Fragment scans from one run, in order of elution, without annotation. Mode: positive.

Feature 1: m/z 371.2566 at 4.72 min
# Peak m/z;relative abundance
101.059;93
143.083;63
145.104;60
158.110;89
159.118;60
171.118;65
183.118;60
185.137;78
195.113;64
211.149;61
252.184;63
269.197;70
353.246;100
371.254;91

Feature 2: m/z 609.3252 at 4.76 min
# Peak m/z;relative abundance
126.095;13
145.102;11
164.072;10
180.102;100
182.082;11
303.170;18
304.173;12
331.216;9
389.277;8
407.090;11
436.721;8
445.232;9
521.244;8
525.254;9

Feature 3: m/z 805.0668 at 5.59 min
# Peak m/z;relative abundance
161.132;7
275.201;3
357.278;66
358.281;13
413.266;100
414.268;31
415.281;52
416.284;10
431.244;12
449.256;32
450.258;7
451.264;4
787.515;6
788.517;4

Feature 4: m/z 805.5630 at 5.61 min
# Peak m/z;relative abundance
161.131;7
355.263;6
357.278;43
358.282;18
413.265;67
414.268;19
415.280;100
416.284;23
431.247;9
433.281;7
449.258;20
450.261;7
453.256;6
787.515;6

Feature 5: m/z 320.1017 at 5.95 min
# Peak m/z;relative abundance
98.988;10
110.978;10
145.085;11
149.099;9
158.921;13
160.108;8
162.895;9
171.924;8
176.143;48
184.047;10
241.139;9
252.115;100
253.118;18
254.112;23

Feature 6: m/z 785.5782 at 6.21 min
# Peak m/z;relative abundance
195.134;4
243.207;3
321.252;3
339.262;11
357.273;100
358.276;26
359.279;3
375.283;3

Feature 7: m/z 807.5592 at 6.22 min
# Peak m/z;relative abundance
357.272;8
415.275;100
416.278;26
417.281;4
433.284;14
434.287;3

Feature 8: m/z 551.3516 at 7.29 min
# Peak m/z;relative abundance
111.043;7
149.022;7
202.915;7
207.108;7
267.943;6
326.256;7
329.861;7
332.937;7
339.939;7
355.276;6
422.214;7
442.243;7
525.272;8
551.354;100

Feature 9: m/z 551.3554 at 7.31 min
# Peak m/z;relative abundance
142.093;5
145.116;6
184.076;5
186.088;6
199.092;5
218.126;6
303.186;5
329.106;5
352.919;6
354.007;6
404.063;5
423.246;5
545.289;5
551.354;100

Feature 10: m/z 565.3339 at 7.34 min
# Peak m/z;relative abundance
119.054;11
141.014;6
183.102;6
192.950;6
213.068;7
266.097;8
285.213;8
305.979;6
311.930;7
347.202;7
397.266;8
454.506;6
507.326;8
565.333;100

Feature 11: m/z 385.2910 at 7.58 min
# Peak m/z;relative abundance
101.062;8
121.958;8
171.031;8
184.000;7
215.095;10
221.199;8
242.240;8
255.172;7
282.995;9
299.290;7
324.328;20
327.237;7
368.387;8
385.293;100

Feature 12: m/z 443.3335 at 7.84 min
# Peak m/z;relative abundance
111.116;8
135.116;10
149.102;8
165.085;8
166.093;8
172.102;9
189.004;8
196.102;7
224.107;7
240.156;8
290.936;7
296.011;8
396.303;8
443.334;100

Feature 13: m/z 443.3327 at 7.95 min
# Peak m/z;relative abundance
94.043;11
112.078;10
136.002;11
149.029;13
157.101;10
159.116;9
176.981;11
178.896;10
203.941;12
228.960;10
304.243;10
341.233;11
362.141;14
443.333;100

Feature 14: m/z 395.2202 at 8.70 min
# Peak m/z;relative abundance
116.973;64
158.997;92
170.995;80
173.013;46
174.990;100
176.988;66
181.051;44
184.985;52
185.011;57
187.029;40
189.007;76
190.998;52
195.067;51
199.001;44

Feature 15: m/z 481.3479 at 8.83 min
# Peak m/z;relative abundance
120.089;7
125.096;7
168.103;7
184.895;9
186.020;7
219.847;7
254.110;7
271.112;7
286.969;7
340.155;12
416.247;7
431.840;10
442.235;9
481.350;100

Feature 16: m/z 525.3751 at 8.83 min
# Peak m/z;relative abundance
124.051;9
133.087;12
162.903;10
184.889;21
189.002;8
190.094;8
286.168;10
289.020;10
289.927;10
309.013;9
363.861;11
381.810;9
523.611;9
525.376;100

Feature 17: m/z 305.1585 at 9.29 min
# Peak m/z;relative abundance
124.091;11
126.962;10
145.099;10
165.113;10
167.071;12
174.105;9
178.120;10
190.106;10
194.097;10
220.095;9
245.892;9
258.163;13
264.226;10
305.157;100

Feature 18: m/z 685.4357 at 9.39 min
# Peak m/z;relative abundance
144.067;6
147.927;7
164.865;6
204.894;6
207.102;6
221.025;7
266.169;5
274.267;6
311.295;7
355.066;11
495.270;8
497.271;7
609.397;9
685.432;100

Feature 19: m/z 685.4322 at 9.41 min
# Peak m/z;relative abundance
113.061;5
125.136;6
178.901;6
180.920;6
184.897;7
184.981;5
298.805;5
299.920;6
300.109;6
357.837;5
434.244;5
683.573;5
683.694;5
685.434;100

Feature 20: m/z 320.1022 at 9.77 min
# Peak m/z;relative abundance
82.946;18
134.092;24
176.143;78
177.146;17
178.136;13
183.060;15
184.030;13
190.126;13
194.072;12
252.115;100
253.117;22
254.111;27
255.122;12
263.145;13

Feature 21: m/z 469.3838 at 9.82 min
# Peak m/z;relative abundance
149.061;10
175.153;11
207.016;12
229.065;10
249.158;11
251.129;14
284.331;10
284.817;10
298.341;11
350.067;11
420.251;10
422.434;10
466.534;32
469.384;100

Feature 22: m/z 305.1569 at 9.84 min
# Peak m/z;relative abundance
108.081;12
116.971;12
122.075;12
160.085;10
170.098;12
173.104;11
175.055;10
233.209;12
243.879;11
278.146;10
279.102;11
303.143;12
303.255;17
305.157;100

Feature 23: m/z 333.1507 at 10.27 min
# Peak m/z;relative abundance
101.074;13
141.998;8
148.110;9
158.102;9
171.963;11
202.895;9
220.913;11
223.123;11
226.049;9
231.144;11
243.011;10
278.169;9
289.145;9
333.150;100

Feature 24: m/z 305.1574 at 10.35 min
# Peak m/z;relative abundance
113.061;11
121.029;15
135.120;11
156.084;12
168.075;12
211.862;11
212.884;11
216.070;11
217.106;15
223.087;11
283.038;15
303.145;25
303.183;11
305.155;100

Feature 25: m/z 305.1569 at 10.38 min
# Peak m/z;relative abundance
113.059;16
116.053;11
122.079;9
171.997;10
187.074;12
203.102;10
212.108;10
215.906;12
225.129;9
235.096;10
261.898;12
303.139;14
303.248;10
305.157;100

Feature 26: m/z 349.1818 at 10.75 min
# Peak m/z;relative abundance
134.066;11
144.939;13
147.089;10
155.003;11
158.107;10
201.118;11
204.965;10
266.101;11
289.085;10
291.116;12
323.179;10
331.128;10
347.170;18
349.185;100

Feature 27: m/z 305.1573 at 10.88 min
# Peak m/z;relative abundance
93.059;11
98.061;10
113.060;19
136.093;8
164.083;10
165.118;8
204.112;8
207.183;11
217.889;8
219.176;8
239.151;8
303.143;28
303.195;9
305.158;100

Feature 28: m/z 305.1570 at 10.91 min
# Peak m/z;relative abundance
99.091;9
134.104;9
156.082;10
166.062;10
176.086;10
204.109;10
205.147;8
217.110;10
217.194;8
226.118;8
239.002;9
239.057;10
264.175;9
305.156;100

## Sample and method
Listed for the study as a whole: Homo sapiens, Rattus norvegicus
Mass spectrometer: maXis
Preparation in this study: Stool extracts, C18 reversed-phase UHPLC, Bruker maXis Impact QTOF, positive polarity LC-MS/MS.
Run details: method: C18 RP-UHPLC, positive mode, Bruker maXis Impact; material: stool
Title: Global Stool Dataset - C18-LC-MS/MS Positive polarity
